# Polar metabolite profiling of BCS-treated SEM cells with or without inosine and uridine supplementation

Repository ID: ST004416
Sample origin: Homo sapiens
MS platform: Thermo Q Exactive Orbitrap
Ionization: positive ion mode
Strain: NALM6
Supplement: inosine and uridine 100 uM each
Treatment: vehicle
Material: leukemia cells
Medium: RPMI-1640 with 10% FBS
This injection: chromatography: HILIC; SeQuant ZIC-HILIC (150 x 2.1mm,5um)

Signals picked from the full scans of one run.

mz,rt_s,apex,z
388.048,663,1.6e5,-
259.092,663,1.5e5,-
236.051,663,1.4e5,-
157.989,663,1.2e5,-
495.095,663,8.9e4,-
158.986,663,8.4e4,-
229.973,663,7.2e4,-
168.066,663,6.8e4,-
130.123,663,6.7e4,-
502.243,663,6.0e4,-
86.096,663,5.6e4,-
613.158,664,6.2e5,1
619.165,664,2.6e5,-
307.083,664,2.1e5,2
823.762,664,1.0e5,-
669.078,664,9.2e4,-
277.103,665,3.9e5,-
264.047,665,7.5e4,-
263.049,665,6.3e4,-
100.039,665,5.7e4,-
340.027,667,2.0e5,-
477.368,667,8.8e4,-
168.990,667,7.4e4,-
138.076,667,5.1e4,-
269.211,667,4.9e4,-
248.076,668,3.0e5,-
231.097,668,2.6e5,-
467.996,668,9.6e4,-
117.113,668,7.3e4,-
169.086,668,7.0e4,-
196.060,668,6.6e4,-
106.086,668,5.8e4,-
337.329,668,5.0e4,-
286.055,669,1.1e5,-
247.093,669,9.1e4,-
432.042,669,7.5e4,-
142.086,669,6.3e4,-
144.138,669,5.7e4,-
542.116,669,5.5e4,-
171.076,669,5.2e4,-
137.071,670,6.8e4,-
203.150,671,7.6e5,1
245.077,671,7.0e5,1
427.087,671,5.4e5,-
433.039,671,3.2e5,1
409.077,671,2.5e5,-
375.223,671,1.3e5,-
213.087,671,1.1e5,-
455.021,671,9.7e4,-
195.076,671,8.7e4,-
333.021,671,6.6e4,-
285.070,671,5.7e4,-
165.018,671,5.7e4,-
376.087,671,5.6e4,-
113.071,671,4.9e4,-
249.071,672,3.7e5,-
142.938,672,1.5e5,-
823.595,672,8.9e4,-
747.100,672,6.2e4,-
415.028,674,7.5e4,-
410.073,675,8.9e5,1
188.116,675,1.7e5,-
411.113,675,1.3e5,-
706.654,675,1.2e5,-
277.031,675,1.0e5,-
424.089,675,5.7e4,-
163.148,675,4.8e4,-
259.021,676,2.8e5,-
274.055,676,2.1e5,-
183.029,676,1.9e5,-
442.099,676,8.3e4,-
371.315,676,7.1e4,-
458.114,676,5.0e4,-
312.092,677,4.3e5,-
277.055,677,2.2e5,-
486.109,677,1.2e5,-
299.013,677,6.9e4,-
393.102,677,6.2e4,-
365.101,678,1.5e5,-
88.021,678,6.0e4,-
184.007,678,5.7e4,-
342.102,678,4.8e4,-
213.094,678,4.5e4,-
706.368,680,2.4e5,-
117.102,680,8.3e4,-
365.082,681,4.8e5,1
705.938,681,2.4e5,-
528.926,681,1.5e5,-
823.427,681,8.5e4,-
152.071,681,7.6e4,-
170.081,681,5.9e4,-
254.108,681,4.6e4,-
524.974,682,1.7e5,-
524.956,682,1.5e5,-
352.087,682,1.1e5,-
968.942,682,7.9e4,-
118.065,682,5.8e4,-
565.981,682,5.8e4,-
97.029,683,2.1e5,-
990.915,683,2.0e5,1
97.027,683,1.7e5,-
568.095,683,8.5e4,-
290.977,683,8.0e4,-
985.968,683,6.7e4,-
585.121,683,6.2e4,-
287.039,683,5.9e4,-
604.922,683,5.8e4,-
185.070,683,5.6e4,-
271.226,683,5.6e4,-
383.217,683,5.3e4,-
317.049,684,6.6e5,1
256.030,684,5.3e5,-
210.061,684,4.9e5,-
444.031,684,3.8e5,1
698.971,684,2.4e5,1
305.050,684,2.0e5,-
405.007,684,1.7e5,-
193.034,684,9.6e4,-
291.975,684,8.5e4,-
212.106,684,6.6e4,-
332.003,684,5.9e4,-
154.086,684,5.7e4,-
176.055,684,5.2e4,-
523.972,685,8.4e5,-
297.056,685,6.7e5,1
389.032,685,5.3e5,1
617.822,685,4.3e5,-
356.082,685,2.3e5,-
230.990,685,1.4e5,-
564.997,685,1.3e5,-
621.939,685,1.2e5,-
335.060,685,1.2e5,-
525.972,685,1.0e5,-
333.002,685,9.5e4,-
258.027,685,9.2e4,-
569.953,685,9.0e4,2
139.002,685,7.1e4,-
254.084,685,7.0e4,-
299.039,685,6.4e4,-
289.980,687,2.2e5,-
331.007,687,1.9e5,-
370.097,687,9.6e4,-
563.949,687,6.2e4,-
358.367,687,6.0e4,-
720.952,687,5.9e4,-
268.104,687,5.7e4,-
422.035,687,5.6e4,-
158.081,687,5.3e4,-
100.039,687,5.3e4,-
155.082,687,4.8e4,-
357.042,688,1.9e5,-
269.029,688,1.7e5,-
439.939,688,1.2e5,-
522.932,688,7.2e4,-
280.066,688,5.8e4,-
256.042,688,5.7e4,-
528.942,689,9.4e4,-
97.991,689,7.2e4,-
183.102,689,6.6e4,-
106.086,689,6.5e4,-
413.392,689,5.5e4,-
161.096,689,5.2e4,-
264.071,690,1.6e5,-
216.196,690,7.5e4,-
435.219,690,6.2e4,-
332.061,690,6.0e4,-
292.066,690,5.7e4,-
368.315,690,4.5e4,-
238.090,690,4.5e4,-
341.003,691,4.0e5,-
417.969,691,2.3e5,-
363.066,691,2.0e5,-
416.985,691,1.0e5,-
236.998,691,7.2e4,-
212.105,691,6.0e4,-
137.071,691,5.8e4,-
322.295,692,7.7e4,-
181.090,694,1.5e5,-
184.065,694,8.6e4,-
160.097,694,5.5e4,-
137.065,694,5.4e4,-
184.007,694,5.3e4,-
353.324,694,4.8e4,-
322.992,695,8.2e5,-
362.985,695,1.7e5,-
268.104,695,6.1e4,-
127.039,695,4.5e4,-
606.084,696,2.2e5,-
96.044,696,5.1e4,-
163.050,696,5.0e4,-
172.097,696,4.6e4,-
432.279,697,4.7e4,-
371.196,697,4.7e4,-
88.022,697,4.5e4,-
114.066,698,5.3e4,-
159.157,698,5.0e4,-
445.110,698,5.0e4,-
577.413,698,4.6e4,-
112.049,700,7.0e4,-
228.232,700,5.5e4,-
312.126,700,5.5e4,-
239.066,700,4.9e4,-
621.317,701,4.1e5,-
585.122,701,5.6e4,-
194.102,701,5.4e4,-
204.050,701,4.7e4,-
163.079,702,1.3e5,-
182.081,702,5.3e4,-
214.032,702,5.0e4,-
256.227,702,4.9e4,-
200.128,702,4.9e4,-
240.152,702,4.7e4,-
184.082,703,7.9e4,-
212.106,703,6.0e4,-
144.138,703,4.9e4,-
378.066,704,7.1e5,1
383.021,704,6.5e5,1
705.938,704,2.7e5,-
546.988,704,2.6e5,-
369.249,704,2.0e5,-
398.995,704,1.3e5,-
527.941,704,1.3e5,-
522.988,704,1.2e5,-
81.045,704,7.2e4,-
440.103,704,6.1e4,-
292.988,704,5.5e4,-
247.045,704,5.4e4,-
271.006,705,3.0e5,-
320.061,705,2.5e5,-
382.078,705,2.5e5,-
710.649,705,1.2e5,-
112.051,705,1.1e5,-
438.220,705,7.8e4,-
118.090,705,7.6e4,-
464.081,705,7.2e4,-
142.086,705,6.3e4,-
488.124,705,6.2e4,-
342.043,705,6.2e4,-
560.126,705,6.0e4,-
396.199,705,5.4e4,-
206.066,705,5.1e4,-
266.050,707,8.7e5,1
249.024,707,6.4e5,1
286.980,707,1.4e5,-
184.067,707,8.9e4,-
618.574,707,7.6e4,-
248.040,707,4.9e4,-
603.928,707,4.9e4,-
191.143,707,4.5e4,-
384.295,708,6.3e4,-
188.055,708,5.8e4,-
383.217,708,5.6e4,-
233.027,708,5.3e4,-
448.232,708,5.2e4,-
547.991,708,5.0e4,-
240.142,708,4.8e4,-
268.104,708,4.7e4,-
399.092,709,2.4e5,-
828.590,709,2.0e5,-
621.067,709,1.3e5,-
993.305,709,1.3e5,-
705.795,709,1.2e5,-
181.991,709,8.5e4,-
427.026,709,7.6e4,-
103.058,709,5.8e4,-
306.093,709,5.4e4,-
131.053,709,5.3e4,-
351.055,709,5.2e4,-
405.044,710,1.8e5,-
345.050,710,1.2e5,-
215.081,710,1.1e5,-
828.924,710,6.8e4,-
381.082,710,6.6e4,-
455.022,710,5.7e4,-
368.264,710,4.5e4,-
409.059,711,6.3e4,-
203.062,711,5.8e4,-
368.315,711,5.5e4,-
388.253,711,5.4e4,-
302.243,712,1.6e5,-
993.506,712,1.4e5,-
304.023,712,1.2e5,-
823.427,712,1.1e5,3
706.654,712,8.6e4,-
404.048,712,5.8e4,-
461.206,712,4.5e4,-
286.248,714,1.2e5,-
823.595,714,1.2e5,-
994.107,714,8.2e4,-
370.253,714,5.7e4,-
827.921,715,3.1e5,3
396.394,715,1.3e5,-
443.304,715,5.8e4,-
218.987,715,5.2e4,-
320.001,715,5.2e4,-
993.105,716,7.6e4,-
407.042,717,8.7e5,1
176.139,717,3.7e5,-
710.363,717,3.4e5,-
993.907,717,1.5e5,-
423.017,717,1.2e5,-
367.050,717,1.0e5,-
823.929,717,9.4e4,-
343.027,717,8.4e4,-
190.163,717,7.2e4,-
464.940,717,7.1e4,-
429.289,717,6.9e4,-
259.939,717,5.4e4,-
831.920,717,5.4e4,-
172.097,717,5.1e4,-
424.101,718,6.3e5,1
480.098,718,2.3e5,1
206.055,718,1.6e5,-
828.757,718,1.3e5,-
254.084,718,5.6e4,-
710.220,720,5.8e5,-
243.965,720,3.3e5,-
185.129,720,1.1e5,-
463.071,720,1.0e5,-
284.991,720,9.2e4,-
502.244,720,5.6e4,-
321.045,721,1.5e5,-
485.053,721,1.1e5,-
706.654,721,7.7e4,-
365.105,721,5.4e4,-
206.066,721,4.6e4,-
189.160,722,6.5e5,-
709.647,722,3.1e5,-
435.076,722,8.5e4,-
828.924,722,6.5e4,-
327.032,722,5.3e4,-
340.348,722,5.1e4,-
828.089,723,4.7e5,3
827.755,723,1.7e5,-
161.165,723,4.5e4,-
709.790,724,5.4e5,1
993.706,724,1.8e5,-
712.362,724,5.1e4,-
254.211,724,4.6e4,-
709.933,725,7.9e5,-
710.076,725,7.3e5,-
334.076,725,1.2e5,-
251.047,725,5.4e4,-
994.307,725,4.8e4,-
453.954,725,4.7e4,-
250.092,725,4.6e4,-
503.064,727,1.2e5,-
310.310,727,6.0e4,-
385.060,727,5.8e4,-
250.051,727,5.6e4,-
158.081,727,5.6e4,-
294.115,727,5.1e4,-
621.693,728,2.6e5,-
286.055,728,6.5e4,-
712.219,728,5.7e4,-
230.027,729,7.4e4,-
584.139,729,5.6e4,-
406.145,729,5.4e4,-
348.070,729,4.9e4,-
407.985,729,4.6e4,-
138.076,730,5.8e4,-
710.506,731,2.5e5,-
411.057,731,7.5e4,-
453.087,731,7.2e4,-
446.094,733,4.7e5,1
536.006,733,1.2e5,-
475.069,733,1.1e5,-
409.058,733,1.1e5,-
387.076,733,4.9e4,-
339.055,734,3.0e5,1
621.192,734,2.9e5,-
445.098,734,1.2e5,-
451.049,734,1.2e5,-
473.032,734,1.0e5,-
463.120,734,7.4e4,-
262.887,734,4.6e4,-
118.090,734,4.5e4,-
498.109,735,6.9e4,-
362.040,735,5.1e4,-
243.158,736,2.0e5,2
502.243,736,4.7e4,-
368.264,736,4.5e4,-
621.442,737,3.8e5,-
191.139,737,6.8e4,-
386.092,737,6.5e4,-
516.119,737,4.5e4,-
116.071,738,8.2e5,1
115.087,738,1.8e5,-
712.076,738,7.1e4,-
377.011,740,9.0e4,-
70.065,740,5.0e4,-
158.045,740,4.5e4,-
621.568,741,2.8e5,-
933.945,741,7.4e4,-
364.058,742,8.5e4,-
603.023,742,5.6e4,-
380.082,743,2.0e5,-
598.068,743,9.8e4,-
405.009,743,9.4e4,-
746.604,743,4.5e4,-
